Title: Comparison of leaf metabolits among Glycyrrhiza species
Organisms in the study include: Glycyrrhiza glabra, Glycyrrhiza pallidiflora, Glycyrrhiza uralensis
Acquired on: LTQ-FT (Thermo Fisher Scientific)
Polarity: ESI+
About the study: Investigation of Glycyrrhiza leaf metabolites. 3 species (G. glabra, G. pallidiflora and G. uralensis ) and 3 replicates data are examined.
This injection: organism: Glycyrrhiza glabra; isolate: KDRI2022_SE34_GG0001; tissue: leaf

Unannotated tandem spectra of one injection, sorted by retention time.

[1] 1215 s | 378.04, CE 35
strong (>30%): 310.00

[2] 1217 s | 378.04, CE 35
strong (>30%): 309.96

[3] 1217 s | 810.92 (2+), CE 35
strong (>30%): 736.65
medium (5-30%): 666.10 679.89 680.51 722.58 788.15 793.27 1164.51 1165.59 1221.53

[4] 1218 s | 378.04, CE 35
strong (>30%): 309.99

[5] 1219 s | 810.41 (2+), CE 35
strong (>30%): 680.04 736.59
medium (5-30%): 665.85 722.66 737.46 788.10 1065.52 1164.55 1165.58 1221.53

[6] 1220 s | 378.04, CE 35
strong (>30%): 309.96

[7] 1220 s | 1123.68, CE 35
strong (>30%): 1065.60
medium (5-30%): 994.60 1105.66
weak (<5%): 863.40 1037.63 1066.70 1095.67

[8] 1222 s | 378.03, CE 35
strong (>30%): 309.97

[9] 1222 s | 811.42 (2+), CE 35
strong (>30%): 680.12 736.38 737.06
medium (5-30%): 666.15 681.05 722.66 788.19 1065.52 1164.54 1165.58

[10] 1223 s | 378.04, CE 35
strong (>30%): 309.96

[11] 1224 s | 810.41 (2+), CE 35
strong (>30%): 680.06 736.57
medium (5-30%): 666.09 722.58 737.43 788.14 1065.49 1164.53 1165.57 1221.56

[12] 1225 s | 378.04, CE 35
strong (>30%): 309.98

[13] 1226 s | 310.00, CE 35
strong (>30%): 244.05 246.05 267.91 282.06
medium (5-30%): 177.05 202.02 203.99 209.11 245.10 247.07

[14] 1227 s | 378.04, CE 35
strong (>30%): 309.95

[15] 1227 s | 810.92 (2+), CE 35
strong (>30%): 679.81 736.58
medium (5-30%): 665.85 680.45 722.62 737.44 788.13 1164.52 1165.53 1221.60

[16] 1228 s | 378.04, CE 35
strong (>30%): 309.98

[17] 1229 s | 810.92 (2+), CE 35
strong (>30%): 679.87 736.58
medium (5-30%): 680.53 737.46 788.15 793.20 1065.49 1164.52 1165.54 1221.58

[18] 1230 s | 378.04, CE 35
strong (>30%): 310.00

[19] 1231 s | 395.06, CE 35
strong (>30%): 233.01
medium (5-30%): 185.11 215.04 377.06

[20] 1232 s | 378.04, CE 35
strong (>30%): 309.98

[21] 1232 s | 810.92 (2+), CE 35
strong (>30%): 679.87 736.58
medium (5-30%): 666.12 680.48 722.41 737.45 788.17 1164.51 1165.61 1221.57

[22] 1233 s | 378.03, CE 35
strong (>30%): 309.93

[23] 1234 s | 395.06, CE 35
strong (>30%): 233.02
medium (5-30%): 185.07 215.04 377.03

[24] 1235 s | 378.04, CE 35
strong (>30%): 309.98

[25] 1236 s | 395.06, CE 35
strong (>30%): 233.01
medium (5-30%): 185.10 215.09 377.19

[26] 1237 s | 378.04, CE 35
strong (>30%): 309.96

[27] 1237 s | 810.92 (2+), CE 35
strong (>30%): 679.83 736.60
medium (5-30%): 665.94 680.44 722.67 737.47 787.92 788.55 1164.53 1165.51

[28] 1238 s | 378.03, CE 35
strong (>30%): 309.96

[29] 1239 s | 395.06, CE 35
strong (>30%): 233.03
medium (5-30%): 185.12 215.05 377.05

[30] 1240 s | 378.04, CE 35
strong (>30%): 309.96

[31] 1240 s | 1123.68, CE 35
strong (>30%): 1065.65
medium (5-30%): 994.60 1105.67
weak (<5%): 863.48 1037.64 1066.62 1095.65

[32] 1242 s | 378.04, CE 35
strong (>30%): 309.95

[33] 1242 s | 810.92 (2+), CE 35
strong (>30%): 680.04 736.57
medium (5-30%): 666.06 722.62 737.41 788.09 793.18 1065.49 1164.51 1165.51

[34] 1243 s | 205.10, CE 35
strong (>30%): 188.05

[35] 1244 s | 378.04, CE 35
strong (>30%): 309.96

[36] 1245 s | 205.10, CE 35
strong (>30%): 188.08

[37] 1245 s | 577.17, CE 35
strong (>30%): 205.15 365.25 373.06 533.21 559.24
medium (5-30%): 286.24 395.18 421.23 474.68 569.02

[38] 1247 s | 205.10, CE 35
strong (>30%): 188.08

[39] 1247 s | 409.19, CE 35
strong (>30%): 188.16 205.08
weak (<5%): 146.09

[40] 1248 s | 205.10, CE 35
strong (>30%): 188.07

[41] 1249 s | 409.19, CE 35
strong (>30%): 188.08 205.07
weak (<5%): 146.14

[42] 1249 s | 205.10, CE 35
strong (>30%): 188.09

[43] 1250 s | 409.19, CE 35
strong (>30%): 188.08 205.09
weak (<5%): 146.05

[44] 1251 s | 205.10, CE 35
strong (>30%): 188.07

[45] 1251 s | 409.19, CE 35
strong (>30%): 188.19 205.06
weak (<5%): 146.09

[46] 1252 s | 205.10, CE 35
strong (>30%): 188.11

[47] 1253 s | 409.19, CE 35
strong (>30%): 188.09 205.08
weak (<5%): 146.07

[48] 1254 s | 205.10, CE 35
strong (>30%): 188.08

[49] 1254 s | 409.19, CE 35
strong (>30%): 188.08 205.08
weak (<5%): 146.08

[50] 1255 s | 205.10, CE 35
strong (>30%): 188.08

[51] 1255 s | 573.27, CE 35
strong (>30%): 188.08 205.14
medium (5-30%): 529.10
weak (<5%): 393.24 555.21

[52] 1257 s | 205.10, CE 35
strong (>30%): 188.10

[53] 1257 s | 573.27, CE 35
strong (>30%): 188.15 205.06
medium (5-30%): 529.25
weak (<5%): 393.22

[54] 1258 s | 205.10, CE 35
strong (>30%): 188.08

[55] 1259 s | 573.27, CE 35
strong (>30%): 188.19 205.14
medium (5-30%): 393.36 411.13 529.13 544.29 555.16
weak (<5%): 405.08 441.24 543.35

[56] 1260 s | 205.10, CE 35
strong (>30%): 188.07

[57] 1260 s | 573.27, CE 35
strong (>30%): 188.09 205.17
medium (5-30%): 287.22 385.03 393.22 411.26 441.14 529.21 555.21
weak (<5%): 543.73

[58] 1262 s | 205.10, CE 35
strong (>30%): 188.08

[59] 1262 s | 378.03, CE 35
strong (>30%): 309.99

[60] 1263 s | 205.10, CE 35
strong (>30%): 188.05

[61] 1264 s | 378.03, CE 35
strong (>30%): 309.98

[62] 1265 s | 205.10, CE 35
strong (>30%): 188.10

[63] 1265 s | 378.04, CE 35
strong (>30%): 309.97

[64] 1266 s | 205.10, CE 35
strong (>30%): 188.11

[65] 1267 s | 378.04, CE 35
strong (>30%): 309.98

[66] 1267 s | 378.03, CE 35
strong (>30%): 309.94

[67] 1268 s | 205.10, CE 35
strong (>30%): 188.07

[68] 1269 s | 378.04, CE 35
strong (>30%): 309.98

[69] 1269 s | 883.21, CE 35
strong (>30%): 407.11 425.04 579.03 592.96
medium (5-30%): 287.10 409.19 575.05 713.14 715.13 731.08

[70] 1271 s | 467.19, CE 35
strong (>30%): 305.13
medium (5-30%): 287.23

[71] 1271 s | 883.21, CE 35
strong (>30%): 407.10 425.04 579.09 592.95
medium (5-30%): 287.16 427.16 575.00 713.13 715.16 730.98

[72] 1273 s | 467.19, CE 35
strong (>30%): 305.17
medium (5-30%): 287.20

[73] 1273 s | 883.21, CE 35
strong (>30%): 407.10 425.08 579.00 592.93
medium (5-30%): 287.18 427.06 551.14 713.14 715.16 731.00

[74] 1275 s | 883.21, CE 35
strong (>30%): 407.18 425.05 579.06 593.03
medium (5-30%): 287.16 409.17 427.14 713.04 714.97 731.13

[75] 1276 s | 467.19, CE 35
strong (>30%): 305.13
medium (5-30%): 287.15

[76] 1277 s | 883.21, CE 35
strong (>30%): 407.11 425.03 579.08 592.94
medium (5-30%): 287.10 409.20 427.09 713.14 715.04 731.11

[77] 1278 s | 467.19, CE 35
strong (>30%): 305.14
medium (5-30%): 287.13
weak (<5%): 185.03

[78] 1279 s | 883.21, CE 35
strong (>30%): 407.09 425.07 578.98 593.02
medium (5-30%): 287.17 409.10 427.11 713.11 715.18 731.01

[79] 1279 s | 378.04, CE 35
strong (>30%): 309.98

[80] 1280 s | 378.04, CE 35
strong (>30%): 309.95

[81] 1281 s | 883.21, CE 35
strong (>30%): 407.13 425.13 593.03
medium (5-30%): 409.16 427.07 574.99 578.97 713.16 715.06 731.13

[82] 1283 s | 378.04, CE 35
strong (>30%): 309.97

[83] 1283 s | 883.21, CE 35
strong (>30%): 407.26 425.13 579.03 593.02
medium (5-30%): 287.08 427.13 594.96 713.05 715.03 731.03

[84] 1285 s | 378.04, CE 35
strong (>30%): 309.96

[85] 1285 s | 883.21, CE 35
strong (>30%): 407.19 425.07 593.00 594.98 731.09
medium (5-30%): 287.09 409.11 576.95 579.09 713.15

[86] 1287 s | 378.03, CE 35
strong (>30%): 309.95

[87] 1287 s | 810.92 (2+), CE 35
strong (>30%): 680.06 736.37 737.00
medium (5-30%): 649.18 666.10 722.37 788.17 1065.47 1164.49 1165.53

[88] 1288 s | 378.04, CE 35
strong (>30%): 309.98

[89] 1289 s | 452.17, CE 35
strong (>30%): 203.08 305.14 323.00
medium (5-30%): 185.07 229.06 271.13 376.10 434.07
weak (<5%): 247.08 287.09

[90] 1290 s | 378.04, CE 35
strong (>30%): 309.95

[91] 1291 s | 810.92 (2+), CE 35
strong (>30%): 680.06 736.40 737.01
medium (5-30%): 666.08 722.69 788.12 793.20 1164.55 1165.59 1221.54

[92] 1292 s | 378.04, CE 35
strong (>30%): 309.94

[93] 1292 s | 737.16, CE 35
strong (>30%): 691.10
medium (5-30%): 574.26 575.19 679.99 719.10
weak (<5%): 531.17 553.64 573.19 718.32

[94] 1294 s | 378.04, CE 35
strong (>30%): 309.97

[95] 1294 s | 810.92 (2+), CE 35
strong (>30%): 680.05 736.59
medium (5-30%): 666.09 722.62 788.07 793.18 1065.50 1164.53 1165.58 1221.51

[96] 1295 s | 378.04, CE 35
strong (>30%): 309.96

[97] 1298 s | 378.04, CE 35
strong (>30%): 309.98

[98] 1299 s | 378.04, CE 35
strong (>30%): 309.98

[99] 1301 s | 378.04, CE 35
strong (>30%): 309.95

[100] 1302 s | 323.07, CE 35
strong (>30%): 185.03 203.08
medium (5-30%): 161.05
weak (<5%): 305.10
